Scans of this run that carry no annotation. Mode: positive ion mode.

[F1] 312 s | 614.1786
207.0321 1
209.0290 1
223.0651 4
225.0600 2
267.0031 1
281.0536 12
282.0538 7
283.0524 10
297.0815 8
298.0823 1
299.0818 5
323.2958 2
355.0630 6
356.0634 3
357.0707 9
429.2281 3
555.1665 9
555.1992 1
555.3875 2
597.1334 8
597.3842 2
614.1806 100

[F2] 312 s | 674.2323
165.0925 1
184.0682 3
555.1595 10
557.1562 2
614.1844 100
616.1750 94
674.2316 27

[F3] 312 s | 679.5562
59.0638 5
86.0983 1
125.0008 1
184.0741 16
185.0755 10
186.0789 12
187.0805 2
188.0892 1
618.1716 1
619.1972 2
624.4814 1
676.5558 1
679.5539 100

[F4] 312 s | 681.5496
468.4726 2
474.4584 1
492.4937 1
498.4852 12
509.1728 1
621.2849 1
621.3302 1
622.4772 29
679.3689 1
681.5494 100

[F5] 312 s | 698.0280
86.0983 2
146.9810 4
474.4698 3
475.4730 2
492.4753 2
514.4598 68
515.4627 55
521.1399 2
594.1765 1
638.1564 17
638.4510 88
639.4542 100
640.4611 2
656.1701 3
696.2874 1
698.0239 11

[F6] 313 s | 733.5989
184.0735 29
657.5259 1
675.5443 100
733.5941 20

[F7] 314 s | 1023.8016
184.0735 16
514.4590 4
633.5144 2
638.4553 12
675.5396 100
676.5474 8
686.5289 2
697.5263 65
698.5302 5
1023.7964 58

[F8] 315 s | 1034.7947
514.4584 8
638.4523 21
639.4573 2
697.5257 100
698.5312 10
1034.7905 46

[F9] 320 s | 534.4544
69.0717 1
70.0695 2
88.0741 2
88.1137 11
102.1244 1
106.0865 21
165.0917 15
262.2582 2
429.3760 3
431.3943 2
439.1170 4
489.5873 2
493.2032 1
517.2274 4
517.4174 5
517.4827 2
532.7483 3
534.4510 100

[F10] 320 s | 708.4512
88.1131 9
184.0722 1
475.4593 1
495.5002 1
519.4951 2
524.5027 1
525.5069 8
593.4980 1
593.5222 1
617.1773 1
621.3452 12
621.3897 1
648.1742 1
648.4807 2
648.4971 1
648.5174 1
649.4980 12
678.9868 1
691.3344 1
691.3529 1
691.5143 1
708.4447 100

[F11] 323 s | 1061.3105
514.4455 2
540.4748 6
541.4751 2
614.1620 2
614.1878 2
615.1898 9
616.1785 32
638.4327 4
638.4658 3
639.4367 3
664.4736 18
665.4706 1
697.5236 38
698.5307 20
701.5764 2
723.5414 81
724.5409 46
1031.1316 2
1044.4994 2
1044.5428 8
1044.5815 1
1061.3064 100

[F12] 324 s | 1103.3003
540.4686 8
541.4678 2
638.4592 2
664.4638 16
665.4853 4
666.4886 2
697.5229 2
697.5615 1
700.4904 3
701.4998 1
701.5490 5
723.4879 1
723.5408 97
724.5455 31
724.5727 3
725.5356 2
1071.8094 5
1071.8561 1
1072.2750 3
1073.7955 2
1085.7031 1
1103.2990 100

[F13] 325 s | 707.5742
184.0712 1
261.1151 2
387.1936 1
492.4895 1
494.4841 2
500.4570 1
500.4832 2
518.4958 1
524.5010 11
524.5399 1
639.3235 2
648.4948 24
677.9837 1
690.4642 1
707.5646 100

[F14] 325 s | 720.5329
100.1132 2
184.0730 7
280.2701 1
346.0143 2
391.2849 1
429.3759 2
461.7837 2
470.3556 1
500.4843 4
500.5175 1
518.4885 6
519.4958 1
616.1730 1
621.2927 1
621.3483 4
680.4481 1
690.9924 5
691.4891 2
703.4703 1
703.5002 1
718.2281 2
720.5309 100

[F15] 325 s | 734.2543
184.0738 3
521.1415 1
557.1651 3
572.5342 1
594.1754 2
616.1760 100
617.1860 3
638.1559 6
674.2275 19
676.5591 2
734.2490 9

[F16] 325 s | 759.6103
165.0925 1
184.0725 24
185.0743 3
430.3785 1
576.4655 3
640.4753 2
683.5758 1
699.5352 8
701.5550 100
741.5437 3
759.6182 10

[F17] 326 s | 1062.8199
184.0739 3
540.4886 2
616.1716 100
617.1434 1
617.1799 9
664.4650 6
697.5214 1
698.5226 1
699.5152 1
699.5295 3
700.5020 4
700.5627 1
701.5627 16
702.5592 4
723.5442 29
724.5413 10
725.5364 1
1045.5308 7
1045.5670 2
1062.8198 23

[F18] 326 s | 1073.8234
453.3942 2
540.4603 1
540.4756 2
541.4703 1
617.1624 1
627.2985 2
627.3196 1
627.4266 2
664.4630 14
665.4780 2
697.5456 2
699.5432 1
723.5377 100
724.5365 10
725.5327 4
1013.4830 1
1055.7725 2
1073.8145 72

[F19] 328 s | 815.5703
184.0717 2
203.1409 1
219.1740 38
233.1893 18
339.2894 1
340.2864 1
362.1723 2
518.2646 1
524.3068 1
599.4969 1
625.5284 3
626.5209 14
664.4606 1
686.4355 1
699.5415 1
723.5389 1
742.4775 1
755.4720 1
756.4806 1
756.5056 1
798.5388 11
815.5620 100

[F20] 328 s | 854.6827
113.1308 2
149.0225 16
165.0921 2
167.0334 4
184.0716 4
261.1469 4
279.1584 8
391.2835 100
408.3130 2
429.3713 35
447.3595 2
447.3891 2
463.4197 2
469.3653 2
664.4706 2
671.4427 2
723.5358 6
724.5389 2
767.4483 3
836.6154 3
837.5576 2
854.6863 20

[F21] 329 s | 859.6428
59.0619 2
184.0739 1
301.1367 1
413.2671 100
469.3657 18
699.5330 1
797.4864 1
799.5222 4

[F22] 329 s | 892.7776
165.0905 51
179.1050 2
205.1245 1
327.2905 3
328.2912 4
329.2972 2
429.3719 91
446.3999 21
613.5187 18
614.5213 34
615.5251 100
875.5536 25
892.7704 42

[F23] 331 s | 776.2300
184.0732 82
185.0765 14
281.0536 11
297.0838 6
340.2878 4
341.0166 15
355.0688 34
371.1028 27
429.0783 12
429.3705 6
445.1170 15
503.0988 4
593.4562 17
616.1697 29
617.1766 94
689.5547 9
716.2394 6
716.2781 9
717.4476 22
741.2039 14
758.5690 4
776.2324 100

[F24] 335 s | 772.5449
184.0731 12
653.4667 1
653.4902 1
711.5367 1
712.5410 11
770.0530 1
772.5463 100

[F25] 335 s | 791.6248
184.0726 27
185.0799 2
602.5207 10
606.5505 6
616.1648 3
650.5197 1
689.5585 2
690.5578 23
704.5208 100
704.5807 3
711.5557 2
774.5601 3
791.6212 15

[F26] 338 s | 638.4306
88.1131 5
223.0526 2
241.1990 1
271.2039 2
279.1144 3
335.1780 3
397.0622 1
453.1234 5
509.1820 21
565.2495 17
621.3096 100
638.4318 23

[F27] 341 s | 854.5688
149.0241 1
184.0741 8
391.2830 6
429.3737 2
577.5187 100
794.4965 1
810.4929 2
837.5491 12
854.5696 85

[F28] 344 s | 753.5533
146.9814 10
184.0731 12
547.4706 4
548.4763 16
569.4517 12
570.4570 72
693.4468 10
694.4492 100

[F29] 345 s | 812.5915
132.1359 2
184.0736 22
385.2751 5
429.3741 2
502.3226 2
547.4659 2
569.4518 4
627.4840 2
627.5341 87
629.5023 2
671.5038 91
693.4357 4
752.5211 29
753.4339 3
754.5388 100
780.5550 3
794.5539 3
794.6033 13
795.5414 3

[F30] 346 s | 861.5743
205.1556 1
219.1747 8
334.1724 1
362.1666 1
429.3694 1
552.3435 17
677.5293 1
678.5199 1
730.5300 2
744.4598 1
770.5101 11
776.5086 1
776.5286 2
798.4761 1
798.5260 2
803.5181 1
803.5446 3
803.6029 1
803.6574 1
826.5294 1
844.5550 1
861.5662 100

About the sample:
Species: Homo sapiens
Study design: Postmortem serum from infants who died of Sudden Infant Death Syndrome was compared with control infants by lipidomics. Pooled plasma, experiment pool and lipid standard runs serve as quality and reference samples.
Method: positive mode
Clinical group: Sudden Infant Death Syndrome
Material: postmortem serum
Study: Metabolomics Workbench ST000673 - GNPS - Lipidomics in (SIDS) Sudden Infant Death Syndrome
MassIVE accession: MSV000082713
